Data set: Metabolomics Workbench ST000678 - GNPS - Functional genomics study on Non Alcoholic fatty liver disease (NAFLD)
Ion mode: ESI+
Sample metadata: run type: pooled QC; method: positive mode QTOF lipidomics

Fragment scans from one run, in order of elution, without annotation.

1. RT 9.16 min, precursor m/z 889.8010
Ion m/z = 854.7305, 604.5386, 590.4872, 603.5317, 576.5071, 589.4827, 602.5207, 572.4745, 575.5016, 872.7448, 574.4897, 836.7210, 548.4749, 600.5078, 592.5014, 618.5162, 571.4708, 566.4880, 601.5186, 573.4893, 616.4965, 547.4705
Intensity = 1000, 380, 343, 199, 189, 182, 106, 91, 87, 84, 75, 68, 63, 56, 52, 51, 45, 44, 43, 41, 38, 34

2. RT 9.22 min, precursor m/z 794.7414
Ion m/z = 88.1129, 577.5126, 653.5338, 132.1406, 495.4302, 549.4827, 605.5527, 653.5594, 734.5445, 736.5633, 758.6111, 655.5661, 337.2438, 749.7145, 735.5592, 535.4893, 521.4642, 756.6257, 699.2792, 542.4836
Intensity = 1000, 613, 352, 345, 288, 264, 257, 235, 192, 181, 138, 107, 92, 91, 90, 77, 76, 69, 66, 58

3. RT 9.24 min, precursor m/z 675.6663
Ion m/z = 640.6277, 360.3519, 642.6672, 675.6651, 658.6395, 642.2908, 638.5870, 642.0879, 281.2842, 641.6873
Intensity = 1000, 316, 148, 95, 68, 41, 26, 18, 18, 17

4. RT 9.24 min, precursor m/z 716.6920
Ion m/z = 716.6938, 59.0630, 699.5950, 575.4984, 601.5142, 609.2382, 681.5073
Intensity = 1000, 167, 43, 25, 21, 10, 7

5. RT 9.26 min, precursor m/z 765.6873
Ion m/z = 765.6774, 680.6238, 88.1131, 683.6362, 59.0627, 660.6508, 580.5419, 748.7184, 522.4589, 102.1290, 678.6794, 521.4542, 550.4759, 494.4268, 624.5134, 664.6550, 520.4536, 703.5977, 492.4190, 493.4158, 660.6846, 664.4575
Intensity = 1000, 175, 75, 41, 38, 37, 36, 31, 30, 29, 27, 23, 22, 21, 18, 18, 18, 17, 16, 15, 15, 14

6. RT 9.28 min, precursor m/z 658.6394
Ion m/z = 640.6293, 658.6462, 360.3517
Intensity = 1000, 229, 156

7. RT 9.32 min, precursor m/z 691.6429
Ion m/z = 413.2668, 301.1408, 409.3826, 149.1335, 217.1968, 203.1769, 327.3065, 109.1014
Intensity = 1000, 314, 59, 14, 14, 12, 11, 11

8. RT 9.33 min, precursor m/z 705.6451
Ion m/z = 687.6296, 687.6837, 423.3862, 451.4091, 339.2889, 184.0731, 311.2571, 320.3315, 575.4323, 321.3413, 318.3245, 669.6895, 308.2954, 404.3613, 265.2563, 349.3560, 449.4108, 292.3081, 664.5703, 369.3463, 367.3391, 349.3380
Intensity = 1000, 482, 237, 206, 146, 74, 49, 44, 41, 39, 31, 31, 26, 26, 25, 24, 23, 18, 17, 17, 16, 16

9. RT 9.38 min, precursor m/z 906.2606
Ion m/z = 906.2612, 429.0862, 355.0669, 589.5142, 603.5359, 341.0155, 281.0516, 871.7687, 221.0843, 889.7739, 870.7677, 503.1059, 606.5359, 575.5059, 295.1065, 415.0388, 59.0634, 889.2412, 604.5366, 588.5036, 605.5400, 207.0331
Intensity = 1000, 172, 123, 54, 44, 41, 35, 32, 27, 20, 15, 15, 14, 14, 12, 11, 10, 9, 9, 8, 8, 8

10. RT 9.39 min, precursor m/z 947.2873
Ion m/z = 947.2877, 59.0630, 944.7599, 603.5335
Intensity = 1000, 28, 9, 9

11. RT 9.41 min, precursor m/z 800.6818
Ion m/z = 782.7383, 800.6813, 500.4824, 262.2535, 264.2706, 531.4384, 520.5043, 502.4985, 522.5300, 477.3934, 494.4940, 491.4111, 783.6707, 479.4065, 557.4577, 783.6381, 545.4620, 529.4283, 533.4527, 505.4254, 548.5447, 503.4035
Intensity = 1000, 784, 115, 108, 89, 70, 56, 54, 50, 47, 43, 42, 41, 34, 32, 32, 29, 28, 27, 23, 23, 20

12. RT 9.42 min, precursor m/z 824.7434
Ion m/z = 551.4882, 806.7372, 552.5118, 550.4890, 502.4892, 807.6807, 264.2689, 806.7737, 577.5190, 537.4733, 552.4933, 807.7242, 549.4772, 537.4973, 565.5215, 579.5102, 806.6932, 535.4604, 742.6506, 765.5330, 789.6952, 553.5158
Intensity = 1000, 619, 324, 273, 260, 215, 169, 168, 149, 148, 144, 143, 131, 115, 102, 101, 97, 90, 83, 76, 75, 72

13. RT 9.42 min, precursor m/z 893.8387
Ion m/z = 576.5062, 858.7612, 604.5378, 575.5040, 603.5344, 876.7737, 578.5211, 602.5211, 577.5185, 601.5181, 594.5146, 840.7484, 593.5111, 550.4911, 606.5483, 339.2890, 605.5390, 857.7615, 574.4885, 592.5137, 875.7818, 549.4872
Intensity = 1000, 846, 779, 538, 366, 302, 162, 161, 88, 79, 55, 51, 41, 23, 22, 18, 17, 15, 14, 14, 13, 13

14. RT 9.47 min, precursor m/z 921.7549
Ion m/z = 921.7584, 886.7843, 604.5344, 603.5293, 904.8016, 602.5234, 605.5379, 622.5472, 606.5385, 576.5021, 639.4971, 601.5140, 575.5131, 632.5626, 339.2889, 631.5636, 868.7876
Intensity = 1000, 140, 132, 78, 44, 19, 16, 12, 12, 9, 6, 5, 5, 5, 5, 5, 5

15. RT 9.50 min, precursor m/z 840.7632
Ion m/z = 551.5037, 549.4849, 823.7161, 567.4887, 566.4888, 534.4877, 558.4849, 495.4271, 494.4284, 579.5331, 571.4746, 553.5145, 545.4537, 823.6620, 599.5062, 547.4714, 805.7311, 573.4843, 313.2747, 552.5059, 565.5230, 521.4557
Intensity = 1000, 344, 203, 190, 178, 135, 119, 102, 95, 85, 82, 80, 76, 70, 64, 63, 60, 55, 53, 53, 52, 44

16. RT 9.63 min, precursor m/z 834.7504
Ion m/z = 549.4874, 523.4694, 551.5036, 577.5184, 817.6965, 521.4625, 575.5031, 817.7578, 88.1121, 313.2754, 535.4926, 561.4487, 543.4427, 534.4881, 547.4666, 285.2408, 535.4501, 799.6917, 589.4622, 563.4739, 547.5009, 832.0330
Intensity = 1000, 625, 462, 357, 204, 183, 151, 151, 135, 109, 102, 96, 69, 69, 60, 47, 42, 40, 30, 29, 28, 27

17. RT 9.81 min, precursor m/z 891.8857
Ion m/z = 891.8860, 88.1130, 578.5231, 804.7881, 592.5032, 547.4725, 604.5410, 577.5173, 874.7471, 591.4977, 603.5370, 621.4931, 809.6701, 522.5219, 576.5037, 593.5139, 574.4886, 618.5254, 622.4927, 619.5312, 875.7121, 551.4979
Intensity = 1000, 104, 80, 71, 65, 61, 54, 51, 34, 34, 28, 25, 23, 17, 17, 16, 15, 14, 13, 12, 12, 9

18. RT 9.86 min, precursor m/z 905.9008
Ion m/z = 823.6797, 905.8981, 604.5398, 606.5419, 605.5490, 603.5368, 847.6796, 560.4743, 559.4727, 887.8174, 636.5156, 88.1131, 102.1277, 888.7585, 577.5210, 592.5273, 602.5329, 578.5320, 888.7897, 818.7946, 620.4799, 632.5462
Intensity = 1000, 861, 310, 254, 244, 183, 167, 140, 112, 100, 90, 78, 72, 64, 63, 57, 55, 53, 51, 49, 45, 42

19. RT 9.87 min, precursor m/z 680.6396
Ion m/z = 663.4545, 607.3905, 495.2664, 551.3288, 680.6330, 409.3839, 439.2050, 259.2425, 383.1372, 327.3065, 149.1319, 217.1949, 426.4085, 271.2417, 135.1162, 203.1775, 147.1167, 137.1331, 257.2247, 191.1789, 215.1827, 121.0999
Intensity = 1000, 269, 214, 214, 159, 80, 59, 20, 17, 15, 14, 14, 14, 14, 14, 13, 12, 12, 12, 11, 11, 11

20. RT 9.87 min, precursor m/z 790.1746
Ion m/z = 521.4548, 547.4693, 519.4506, 605.5533, 184.0744, 523.4675, 517.4335, 549.4846, 575.5109, 545.4679, 309.2392, 493.4143, 185.0763, 265.2729, 573.5093, 649.5115, 235.2067, 467.4077, 491.3996, 649.5407, 603.5396, 575.5227
Intensity = 1000, 381, 366, 347, 174, 161, 160, 152, 130, 124, 76, 72, 70, 66, 58, 55, 50, 47, 42, 41, 40, 39

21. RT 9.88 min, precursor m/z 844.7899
Ion m/z = 573.4879, 575.5009, 547.4716, 545.4569, 603.5356, 827.7104, 549.4882, 574.4923, 601.5182, 577.5104, 562.5193, 521.4516, 576.5078, 546.4609, 572.4761, 339.2897, 571.4727, 520.4443, 809.6937, 311.2580, 599.4995, 519.4399
Intensity = 1000, 685, 651, 496, 365, 339, 261, 231, 208, 140, 133, 108, 106, 98, 93, 77, 72, 68, 61, 59, 56, 55

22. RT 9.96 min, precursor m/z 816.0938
Ion m/z = 547.4738, 516.5115, 543.4402, 549.4973, 545.4464, 551.5133, 521.4586, 313.2707, 507.4516, 250.2574, 575.4945, 517.4213, 184.0684, 250.2450, 509.4705, 509.4475, 233.1846, 573.4932, 563.5130, 631.5647, 630.5613, 481.4579
Intensity = 1000, 218, 180, 130, 80, 78, 73, 71, 69, 57, 55, 52, 52, 40, 39, 37, 33, 31, 30, 26, 26, 25

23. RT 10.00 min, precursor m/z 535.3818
Ion m/z = 535.3757, 197.0808, 517.3668, 237.1116, 503.3507, 175.1530, 123.1181, 231.0992, 121.1022, 425.2662, 504.3664, 325.2839, 215.1788, 217.1912, 485.3487, 339.2951, 507.3584, 149.1347, 251.1264, 458.2829, 203.1800, 507.3893
Intensity = 1000, 226, 40, 27, 24, 23, 21, 19, 18, 18, 18, 17, 17, 17, 16, 14, 14, 13, 13, 13, 12, 12

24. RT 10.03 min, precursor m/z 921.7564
Ion m/z = 576.5069, 575.5032, 904.7500, 650.5224, 622.4926, 621.4899, 649.5197, 311.2429, 312.2443, 620.5342, 574.4955, 548.4690, 339.2888, 624.5024, 293.2259, 600.5056, 918.8307, 606.5527, 602.5226, 573.4864, 886.7375, 619.5245
Intensity = 1000, 698, 343, 326, 320, 163, 134, 98, 57, 56, 45, 43, 39, 39, 38, 37, 34, 32, 29, 28, 27, 27

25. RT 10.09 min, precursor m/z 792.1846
Ion m/z = 523.4743, 521.4523, 651.5422, 549.4947, 519.4325, 547.4691, 493.4341, 606.5453, 495.4481, 551.5110, 577.5074, 519.4614, 575.5394, 519.4426, 603.5448, 575.4963, 551.5281, 549.4777, 493.4065, 495.4220, 493.4564, 547.4976
Intensity = 1000, 818, 389, 385, 349, 302, 279, 260, 222, 206, 141, 134, 112, 107, 101, 84, 83, 82, 78, 52, 52, 41

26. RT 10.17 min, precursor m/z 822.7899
Ion m/z = 551.4948, 550.4918, 549.4818, 523.4644, 579.5262, 522.4600, 577.5133, 548.4760, 578.5220, 576.5063, 525.4790, 524.4756, 521.4563, 547.4719, 805.7155, 605.5416, 575.5043, 553.5102, 552.5026, 604.5372, 314.2774, 313.2720
Intensity = 1000, 870, 768, 549, 533, 484, 472, 453, 391, 289, 215, 211, 183, 137, 87, 74, 72, 62, 59, 48, 44, 44

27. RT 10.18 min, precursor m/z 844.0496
Ion m/z = 575.4963, 573.4861, 545.4580, 547.4819, 521.4661, 577.5253, 601.5222, 571.4701, 827.6996, 521.4448, 603.5356, 549.4814, 550.4961, 551.4895, 233.1960, 339.2911, 313.2740, 549.5032, 827.7372, 842.0284, 311.2687, 548.4799
Intensity = 1000, 327, 230, 144, 123, 104, 80, 54, 51, 49, 48, 47, 40, 31, 25, 23, 23, 22, 22, 19, 18, 18

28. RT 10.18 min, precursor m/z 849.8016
Ion m/z = 577.5101, 578.5131, 549.4789, 550.4838, 576.5052, 548.4760, 551.4936, 552.4981, 575.4992, 832.7372, 604.5339, 605.5406, 606.5432, 603.5266, 547.4705, 574.4900, 579.5239, 602.5242, 523.4589, 580.5275, 340.2935, 814.7278
Intensity = 1000, 865, 785, 736, 648, 448, 404, 301, 261, 234, 230, 228, 221, 163, 113, 76, 65, 62, 52, 51, 45, 35

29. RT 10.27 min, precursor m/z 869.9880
Ion m/z = 601.5253, 547.4738, 603.5352, 853.7217, 571.4769, 233.1862, 575.4962, 88.1127, 573.4979, 851.7499, 313.2742, 852.6878, 587.5001, 549.4982, 524.4955, 523.4744, 523.4940, 599.4938, 627.5067, 311.2565, 597.4761, 573.4762
Intensity = 1000, 843, 450, 411, 346, 227, 224, 198, 186, 142, 135, 121, 118, 106, 95, 95, 95, 93, 87, 86, 85, 83

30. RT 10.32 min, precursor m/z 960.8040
Ion m/z = 960.8111, 615.5343, 637.5192, 942.8480, 102.1286, 943.7684, 603.5345, 625.5187, 651.5361, 649.5185, 942.8958, 673.5221, 613.5197, 327.2869, 878.7224, 687.5347, 614.6242, 943.8375, 103.1293, 878.7602, 313.2745, 853.7335
Intensity = 1000, 107, 74, 48, 37, 27, 26, 19, 19, 18, 17, 16, 14, 14, 11, 10, 9, 9, 9, 8, 8, 8

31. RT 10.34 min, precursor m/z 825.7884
Ion m/z = 551.4977, 552.5006, 525.4811, 579.5273, 550.4916, 580.5290, 553.5114, 526.4839, 524.4763, 554.5146, 578.5232, 549.4880, 523.4712, 577.5166, 808.7357
Intensity = 1000, 927, 555, 501, 488, 479, 432, 389, 359, 312, 198, 134, 128, 69, 36

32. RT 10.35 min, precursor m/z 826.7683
Ion m/z = 826.7680, 553.5042, 552.5027, 551.4976, 581.5302, 525.4772, 580.5306, 554.5132, 526.4849, 527.4855, 579.5249, 524.4774, 550.4951, 555.5150, 578.5281, 555.5395, 523.4676, 809.7544, 608.5451, 549.4847, 314.2818, 238.2180
Intensity = 1000, 183, 173, 123, 92, 87, 84, 80, 80, 55, 48, 47, 47, 35, 29, 19, 14, 14, 8, 7, 6, 5

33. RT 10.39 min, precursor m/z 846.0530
Ion m/z = 577.5200, 575.5050, 563.5063, 547.4788, 573.4911, 603.5344, 549.4915, 547.4583, 576.5066, 523.4733, 591.5446, 601.5243, 522.4539, 589.5114, 827.7560, 271.2495, 829.7592, 844.0685, 827.7418, 591.5693, 574.5014, 247.2330
Intensity = 1000, 802, 521, 463, 355, 290, 189, 109, 104, 103, 101, 77, 67, 51, 50, 40, 40, 31, 30, 26, 25, 24

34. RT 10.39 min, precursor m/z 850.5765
Ion m/z = 551.4951, 550.4924, 577.5132, 579.5261, 578.5234, 576.5082, 549.4882, 605.5426, 604.5393, 575.5047, 553.5103, 552.5074, 833.7505, 603.5369, 313.2744, 314.2775, 548.4752, 848.0585, 524.4758, 525.4769, 340.2936, 339.2898
Intensity = 1000, 991, 916, 905, 831, 648, 392, 265, 201, 198, 149, 148, 106, 50, 36, 35, 29, 29, 28, 25, 24, 21

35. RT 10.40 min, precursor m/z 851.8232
Ion m/z = 551.4958, 578.5190, 579.5269, 552.4996, 577.5123, 580.5302, 550.4922, 576.5057, 605.5416, 606.5457, 549.4866, 553.5107, 554.5130, 834.7614, 604.5415, 575.5054, 525.4793, 314.2771, 849.0623, 313.2728, 340.2919
Intensity = 1000, 978, 857, 795, 758, 723, 593, 355, 209, 205, 166, 166, 114, 100, 86, 72, 31, 30, 25, 23, 21

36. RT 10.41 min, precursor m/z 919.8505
Ion m/z = 919.8512, 614.8959, 613.8936, 615.8990, 88.1132, 606.5534, 89.1165, 612.8825, 605.5496
Intensity = 1000, 647, 311, 221, 146, 18, 15, 14, 8

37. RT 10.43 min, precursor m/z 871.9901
Ion m/z = 603.5329, 573.4827, 549.4838, 601.5161, 573.5063, 575.4915, 548.4688, 855.7275, 599.4883, 547.4647, 289.2521, 589.5135, 855.7780, 577.5181, 853.7560, 589.5381, 575.5222, 598.5958, 598.4940, 628.5468, 601.6334, 574.5270
Intensity = 1000, 500, 495, 370, 186, 178, 167, 158, 141, 136, 125, 118, 116, 111, 98, 97, 93, 62, 51, 42, 41, 40

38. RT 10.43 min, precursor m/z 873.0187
Ion m/z = 603.5356, 573.4891, 549.4879, 601.5176, 575.5022, 855.7480, 599.5076, 577.5197, 627.5352, 339.2897, 547.4688, 313.2733, 289.2515, 265.2516, 604.5382, 837.7395, 551.5015, 271.2423, 605.5463, 311.2597, 574.4897, 629.5516
Intensity = 1000, 627, 487, 222, 221, 117, 106, 77, 48, 46, 33, 27, 27, 25, 24, 24, 24, 18, 17, 15, 15, 13

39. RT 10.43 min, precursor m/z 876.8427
Ion m/z = 577.5107, 576.5071, 605.5418, 604.5388, 579.5256, 578.5219, 603.5295, 575.5040, 602.5237, 859.7679, 550.4919, 551.4968, 601.5204, 340.2932, 631.5601, 339.2904, 549.4860, 841.7593, 873.9940, 630.5535, 265.2524, 314.2772
Intensity = 1000, 909, 707, 627, 609, 608, 552, 405, 355, 279, 123, 121, 99, 73, 58, 55, 53, 51, 46, 43, 36, 34

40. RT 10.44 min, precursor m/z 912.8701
Ion m/z = 589.5187, 603.5348, 613.5192, 895.7759, 627.5361, 339.2899, 591.5355, 641.5481, 615.5347, 894.8669, 575.5045, 877.7655, 289.2533, 275.2378, 639.5346, 601.5192, 625.5166, 577.5199, 271.2420, 257.2267, 563.5043, 325.2748
Intensity = 1000, 994, 766, 437, 313, 194, 134, 114, 107, 104, 96, 90, 81, 78, 72, 61, 59, 59, 56, 54, 51, 49

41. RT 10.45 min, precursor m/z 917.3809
Ion m/z = 612.8868, 613.8937, 611.8813, 614.8906
Intensity = 1000, 617, 94, 68

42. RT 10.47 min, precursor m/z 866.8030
Ion m/z = 866.7993, 566.5121, 565.5089, 567.5188, 592.5324, 580.5308, 579.5256, 564.5070, 593.5328, 606.5516, 578.5148, 607.5532, 591.5243, 581.5331, 605.5414, 594.5441, 595.5559, 849.7700, 604.5419, 577.5187, 590.5278, 563.4939
Intensity = 1000, 181, 142, 96, 69, 65, 64, 59, 56, 43, 42, 41, 39, 38, 31, 25, 24, 20, 14, 14, 13, 10

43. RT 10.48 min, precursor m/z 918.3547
Ion m/z = 918.3549, 613.8920, 614.8970, 612.8850, 905.7545, 617.5425, 618.5413, 88.1141, 901.7825
Intensity = 1000, 822, 77, 61, 25, 17, 15, 12, 9

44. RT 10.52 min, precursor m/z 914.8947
Ion m/z = 615.5342, 603.5350, 589.5198, 629.5515, 897.7915, 617.5500, 601.5185, 591.5333, 563.5048, 643.5639, 627.5344, 577.5203, 339.2900, 879.7784, 641.5484, 896.8794, 655.5687, 632.6349, 575.5023, 587.5037, 265.2532, 911.8884
Intensity = 1000, 579, 303, 248, 247, 156, 108, 105, 68, 67, 58, 55, 52, 51, 50, 44, 37, 36, 31, 26, 24, 19

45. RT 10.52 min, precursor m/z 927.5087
Ion m/z = 604.5370, 603.5336, 628.5377, 627.5336, 910.7936, 339.2897, 289.2529, 340.2937, 892.7845, 630.5549, 271.2423, 602.5236, 290.2562, 656.5695, 576.5072, 629.5526, 575.5046, 205.1949, 924.8586, 601.5192, 272.2456, 654.5538
Intensity = 1000, 905, 739, 545, 512, 219, 164, 123, 121, 113, 105, 87, 85, 85, 81, 60, 58, 57, 56, 54, 50, 50

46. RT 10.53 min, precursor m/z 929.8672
Ion m/z = 605.5413, 606.5439, 604.5375, 629.5413, 630.5449, 912.8022, 628.5378, 603.5321, 340.2926, 894.7957, 339.2882, 290.2556, 627.5377, 341.2946, 289.2518, 272.2460, 578.5166, 577.5087, 631.5558, 632.5612, 656.5645, 658.5781
Intensity = 1000, 720, 611, 539, 465, 413, 283, 173, 98, 79, 75, 74, 65, 64, 47, 43, 41, 39, 39, 38, 37, 33

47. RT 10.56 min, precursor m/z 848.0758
Ion m/z = 549.4861, 577.5199, 603.5436, 760.5892, 591.5529, 578.5427, 576.5174, 831.7472, 575.4928, 575.5178, 565.5227, 574.4997, 548.4720, 576.5053, 573.4734, 547.4589, 184.0649, 601.5050, 549.5298, 237.2380
Intensity = 1000, 557, 340, 278, 245, 242, 184, 161, 161, 161, 160, 134, 131, 107, 80, 79, 76, 55, 52, 34

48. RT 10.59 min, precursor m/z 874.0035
Ion m/z = 603.5326, 591.5377, 575.5031, 604.5359, 574.4896, 577.5182, 573.4943, 604.5724, 575.5278, 601.5154, 573.5126, 602.5043, 550.4839, 576.4977, 578.5115, 563.5043, 551.5114, 856.7324, 591.5131, 550.4960, 856.7055, 340.2842
Intensity = 1000, 918, 561, 520, 384, 370, 261, 252, 231, 220, 215, 173, 166, 154, 123, 122, 121, 113, 94, 90, 75, 71

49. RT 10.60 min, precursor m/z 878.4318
Ion m/z = 578.5234, 579.5261, 604.5391, 577.5187, 605.5425, 603.5342, 861.7837, 606.5543, 607.5568, 576.5041, 265.2512, 551.4980, 552.5035, 575.5054, 860.7800, 266.2552, 553.5085, 550.4918
Intensity = 1000, 748, 484, 451, 447, 164, 60, 59, 55, 53, 22, 21, 18, 17, 15, 14, 14, 12

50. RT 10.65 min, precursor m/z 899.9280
Ion m/z = 577.5214, 601.5170, 576.5052, 603.5374, 575.5023, 627.5372, 600.5107, 882.7692, 628.5403, 883.7767, 602.5221, 599.5059, 629.5519, 617.5496, 339.2950, 578.5224, 812.6179, 630.5493, 604.5412, 289.2518, 271.2414, 626.5249
Intensity = 1000, 651, 569, 548, 439, 354, 274, 253, 207, 173, 166, 155, 153, 118, 115, 99, 94, 92, 80, 69, 67, 64

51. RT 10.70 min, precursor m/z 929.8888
Ion m/z = 630.5527, 912.8086, 604.5368, 629.5492, 603.5337, 578.5217, 656.5692, 577.5187, 632.5704, 655.5665, 894.8013, 606.5531, 602.5235, 631.5749, 628.5396, 339.2905, 605.5518, 601.5200, 317.2844, 926.8637, 658.5887, 340.2942
Intensity = 1000, 820, 784, 744, 599, 550, 506, 432, 290, 290, 225, 213, 182, 135, 130, 126, 118, 97, 97, 82, 80, 75

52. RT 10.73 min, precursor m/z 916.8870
Ion m/z = 617.5508, 603.5355, 591.5355, 629.5519, 631.5678, 589.5202, 899.8095, 643.5675, 615.5378, 605.5511, 577.5210, 619.5675, 565.5208, 645.5822, 563.5051, 339.2903, 265.2528, 881.7996, 601.5191, 634.6504, 657.5813, 913.9025
Intensity = 1000, 696, 382, 309, 280, 265, 225, 167, 118, 115, 85, 85, 66, 58, 41, 39, 39, 37, 37, 35, 35, 34

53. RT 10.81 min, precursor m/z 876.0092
Ion m/z = 576.5078, 577.5230, 604.5411, 575.5048, 603.5385, 578.5226, 858.7759, 602.5310, 788.6346, 552.5116, 551.5037, 606.5579, 265.2521, 619.5760, 593.5436, 601.5115, 313.2733, 579.5488, 550.5049, 549.4995, 552.4891, 339.3023
Intensity = 1000, 772, 565, 552, 521, 206, 89, 80, 78, 47, 47, 42, 39, 37, 37, 36, 35, 30, 28, 26, 26, 25

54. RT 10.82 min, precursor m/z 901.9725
Ion m/z = 603.5349, 602.5284, 604.5360, 578.5225, 577.5211, 601.5204, 884.7853, 885.8005, 629.5466, 628.5432, 339.2917, 576.5058, 575.5131, 605.5617, 632.5613, 627.5349, 631.5709, 265.2527, 630.5779, 289.2493, 630.5536, 885.7509
Intensity = 1000, 218, 145, 133, 121, 118, 59, 43, 35, 32, 30, 29, 26, 25, 24, 23, 22, 19, 18, 16, 14, 13

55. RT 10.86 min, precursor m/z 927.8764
Ion m/z = 604.5389, 603.5352, 628.5397, 910.7912, 627.5352, 629.5530, 339.2890, 602.5218, 630.5596, 577.5237, 605.5532, 340.2952, 289.2514, 656.5692, 576.5001, 655.5690, 654.5559, 271.2405, 911.8067, 575.5095, 606.5615
Intensity = 1000, 616, 552, 300, 288, 152, 96, 65, 62, 60, 57, 54, 49, 45, 42, 39, 37, 37, 36, 34, 32

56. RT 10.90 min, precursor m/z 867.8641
Ion m/z = 580.5380, 579.5350, 566.5232, 594.5522, 565.5219, 593.5508, 253.2519, 578.6869
Intensity = 1000, 663, 49, 42, 25, 20, 17, 11

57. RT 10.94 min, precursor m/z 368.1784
Ion m/z = 88.1130, 89.1137, 302.1478, 257.2317, 89.1241, 233.2224, 323.3018, 323.3147, 266.1624, 161.1317, 159.1153, 326.2026, 101.0600, 351.2356
Intensity = 1000, 456, 108, 99, 99, 95, 84, 84, 76, 59, 59, 56, 47, 29

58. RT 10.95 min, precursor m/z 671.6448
Ion m/z = 371.3584, 370.3546, 372.3611, 369.3482, 287.2827, 149.1286, 161.1341, 135.1191, 217.1927, 163.1419, 162.1400, 175.1498, 371.4022, 259.2477, 369.3736, 151.1446, 205.1828, 133.1013, 150.1414, 148.1275, 147.1203, 81.0758
Intensity = 1000, 817, 440, 210, 33, 33, 32, 25, 23, 20, 19, 18, 17, 16, 16, 16, 16, 14, 14, 14, 13, 12

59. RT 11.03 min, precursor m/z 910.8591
Ion m/z = 910.8530, 608.5613, 609.5674, 607.5591, 610.5746, 635.5880, 636.5999, 611.5767, 606.5547, 637.5948, 580.5385, 581.5367, 579.5325, 582.5380, 578.5199, 634.5785, 583.5430, 551.4948, 552.5103, 665.6326, 628.5389, 605.5555
Intensity = 1000, 134, 107, 84, 78, 44, 44, 42, 36, 35, 32, 30, 28, 16, 14, 8, 8, 7, 6, 6, 5, 5

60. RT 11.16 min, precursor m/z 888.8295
Ion m/z = 603.5323, 575.5026, 589.5151, 577.5172, 591.5397, 615.5392, 871.7825, 631.5697, 547.4656, 547.4950, 549.4861, 605.5558, 617.5505, 563.5079, 296.3286, 617.5803, 629.5463, 265.2534, 601.5165, 619.6082, 268.3035, 601.5412
Intensity = 1000, 981, 755, 108, 85, 77, 69, 68, 53, 44, 44, 43, 39, 37, 35, 33, 32, 32, 31, 31, 24, 20

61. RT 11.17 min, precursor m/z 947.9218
Ion m/z = 648.6020, 647.5996, 676.6339, 674.6169, 662.6165, 564.5077, 604.5389, 660.6005, 578.5229, 620.5703, 688.6345, 675.6301, 673.6150, 592.5388, 563.5056, 634.5848, 646.5872, 930.8560, 661.6127, 577.5194, 603.5366, 550.4918
Intensity = 1000, 499, 343, 337, 244, 196, 191, 190, 168, 165, 158, 142, 138, 134, 134, 125, 125, 117, 112, 108, 108, 105

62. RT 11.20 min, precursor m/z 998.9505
Ion m/z = 699.6305, 981.8871, 673.6141, 701.6451, 687.6287, 615.5361, 713.6459, 603.5347, 601.5197, 589.5201, 629.5532, 685.6136, 671.5950, 617.5510, 711.6266, 727.6617, 643.5669, 725.6387, 963.8760, 647.6000, 587.5011, 619.5672
Intensity = 1000, 368, 284, 278, 266, 253, 230, 213, 177, 168, 145, 140, 118, 109, 90, 86, 81, 74, 66, 60, 58, 50

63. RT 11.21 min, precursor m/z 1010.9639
Ion m/z = 687.6292, 711.6308, 993.8874, 627.5362, 289.2538, 659.6001, 975.8771, 339.2909, 423.3850, 633.5826, 271.2430, 739.6623, 655.5678, 737.6469, 599.5054, 685.6146, 709.6147, 713.6446, 601.5197, 683.5980, 715.6589, 1007.6802
Intensity = 1000, 358, 357, 343, 93, 91, 71, 70, 70, 68, 64, 59, 57, 55, 54, 47, 46, 42, 41, 40, 37, 35
